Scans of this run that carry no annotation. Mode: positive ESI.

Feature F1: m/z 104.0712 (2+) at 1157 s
#1 54.1212	12
#2 58.0661	56
#3 60.0817	89
#4 69.0342	12
#5 70.6927	12
#6 72.3534	14
#7 72.3984	15
#8 75.4169	12
#9 75.4568	13
#10 75.4638	19
#11 75.4686	14
#12 75.4802	12
#13 75.5019	12
#14 77.9339	14
#15 78.7288	14
#16 78.7716	21
#17 78.7783	13
#18 78.7835	22
#19 78.7887	15
#20 78.8347	15
#21 78.8645	13
#22 82.3228	15
#23 82.3281	15
#24 82.3767	17
#25 86.0607	43
#26 86.0972	19
#27 86.1110	13
#28 86.1633	12
#29 86.3535	12
#30 87.0450	100
#31 90.1457	18
#32 90.2157	14
#33 94.5104	12
#34 99.1577	15
#35 104.0717	12
#36 109.6110	12

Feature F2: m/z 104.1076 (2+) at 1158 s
#1 50.3899	2
#2 58.0661	12
#3 59.1535	2
#4 59.5423	3
#5 60.0817	23
#6 69.0344	4
#7 69.7073	3
#8 69.7501	2
#9 70.6928	3
#10 72.5373	4
#11 72.5419	3
#12 72.5961	3
#13 75.6570	3
#14 75.6819	3
#15 77.9377	3
#16 79.0135	3
#17 79.0487	3
#18 79.1038	2
#19 79.1200	3
#20 79.1329	2
#21 79.7648	2
#22 82.5316	3
#23 82.5449	3
#24 82.6716	2
#25 86.0610	5
#26 86.3568	7
#27 86.3749	3
#28 86.3969	3
#29 86.4916	3
#30 87.0448	17
#31 96.2175	3
#32 104.1076	100
#33 121.7810	3

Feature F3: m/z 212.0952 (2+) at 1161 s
#1 58.0660	5
#2 59.0499	1
#3 72.0816	5
#4 88.0765	2
#5 90.0920	3
#6 123.0113	3
#7 168.0693	1
#8 212.0953	100

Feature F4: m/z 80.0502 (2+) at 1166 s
#1 53.0395	1
#2 80.0502	100

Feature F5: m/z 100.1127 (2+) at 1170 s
#1 54.1222	3
#2 55.0551	51
#3 56.0506	13
#4 62.1365	3
#5 67.0897	3
#6 67.2268	4
#7 69.9317	3
#8 69.9357	4
#9 69.9651	3
#10 69.9972	3
#11 70.0013	5
#12 72.7960	3
#13 72.9122	5
#14 72.9184	4
#15 72.9347	3
#16 72.9509	3
#17 75.9802	3
#18 76.0503	4
#19 76.0561	3
#20 76.0670	3
#21 77.9357	5
#22 79.3780	3
#23 79.3947	5
#24 79.4021	5
#25 79.4200	3
#26 79.4333	4
#27 79.4703	3
#28 82.9653	4
#29 83.0863	100
#30 86.3537	4
#31 86.7761	6
#32 86.8262	5
#33 96.2203	4
#34 100.1126	29
#35 107.8703	3

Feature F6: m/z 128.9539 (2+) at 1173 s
#1 62.9826	22
#2 64.6192	2
#3 64.8276	2
#4 66.1800	2
#5 69.9514	2
#6 69.9978	2
#7 72.8088	2
#8 72.8603	2
#9 72.9476	3
#10 72.9993	2
#11 73.1102	2
#12 74.1056	2
#13 75.9945	3
#14 76.0829	3
#15 76.0884	2
#16 76.1300	3
#17 79.2969	3
#18 79.3038	3
#19 79.4063	2
#20 79.4160	2
#21 79.4295	3
#22 79.4797	3
#23 82.8681	2
#24 82.9712	3
#25 84.0815	25
#26 86.7890	3
#27 86.8163	4
#28 95.2516	3
#29 105.0160	3
#30 107.2549	2
#31 128.9538	100
#32 132.3967	2

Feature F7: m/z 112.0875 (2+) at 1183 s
#1 68.0504	7
#2 83.0611	7
#3 95.0611	100
#4 112.0874	35

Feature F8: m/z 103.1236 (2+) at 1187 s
#1 69.0707	7
#2 86.0971	100

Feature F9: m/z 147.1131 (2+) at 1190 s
#1 70.0660	11
#2 84.0816	100
#3 130.0867	49
#4 147.1131	8

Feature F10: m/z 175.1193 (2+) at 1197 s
#1 60.0565	36
#2 70.0660	83
#3 116.0710	30
#4 130.0976	13
#5 157.1087	3
#6 158.0927	17
#7 175.1192	100

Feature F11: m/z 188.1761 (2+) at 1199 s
#1 58.0660	9
#2 64.4147	2
#3 69.4866	2
#4 70.6944	2
#5 72.0817	21
#6 72.3968	2
#7 72.4726	3
#8 75.5464	2
#9 77.9401	2
#10 78.8456	2
#11 78.8507	2
#12 78.8696	2
#13 82.3914	2
#14 82.4122	2
#15 82.4603	2
#16 84.0815	8
#17 86.0974	2
#18 86.1911	3
#19 86.1970	2
#20 90.2161	2
#21 91.9526	2
#22 100.0761	7
#23 109.6632	2
#24 111.4310	2
#25 112.1124	2
#26 114.0916	9
#27 117.1026	3
#28 131.7213	2
#29 171.1493	33
#30 173.8584	2
#31 181.5122	3
#32 181.5306	3
#33 188.1761	100

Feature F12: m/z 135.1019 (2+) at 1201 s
#1 54.1234	16
#2 60.7204	13
#3 69.5101	15
#4 72.3520	16
#5 73.0657	100
#6 75.4623	17
#7 75.4830	19
#8 75.4889	20
#9 75.5224	16
#10 75.5454	21
#11 75.5510	16
#12 78.7770	19
#13 78.8053	16
#14 78.8112	20
#15 78.8414	17
#16 78.8657	16
#17 78.8725	17
#18 78.9382	13
#19 82.3389	16
#20 82.3520	16
#21 82.4278	15
#22 86.1227	20
#23 86.1292	13
#24 86.3559	19
#25 90.1734	20
#26 94.5244	14
#27 94.6131	15
#28 96.2188	18
#29 107.8724	19
#30 109.6199	14
#31 115.4541	15
#32 115.4625	13
#33 121.7779	15
#34 138.5587	14
#35 153.1474	13
#36 154.0163	20

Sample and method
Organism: Homo sapiens
Mass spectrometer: Thermo Q Exactive HF hybrid Orbitrap
Time: infancy
Material: feces
Clinical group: not peanut allergic (tolerant)
Sample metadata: allergic infant: Tolerant infant; chromatography: HILIC; SeQuant ZIC-pHILIC (150 x 2.1 mm,5um)
Dataset: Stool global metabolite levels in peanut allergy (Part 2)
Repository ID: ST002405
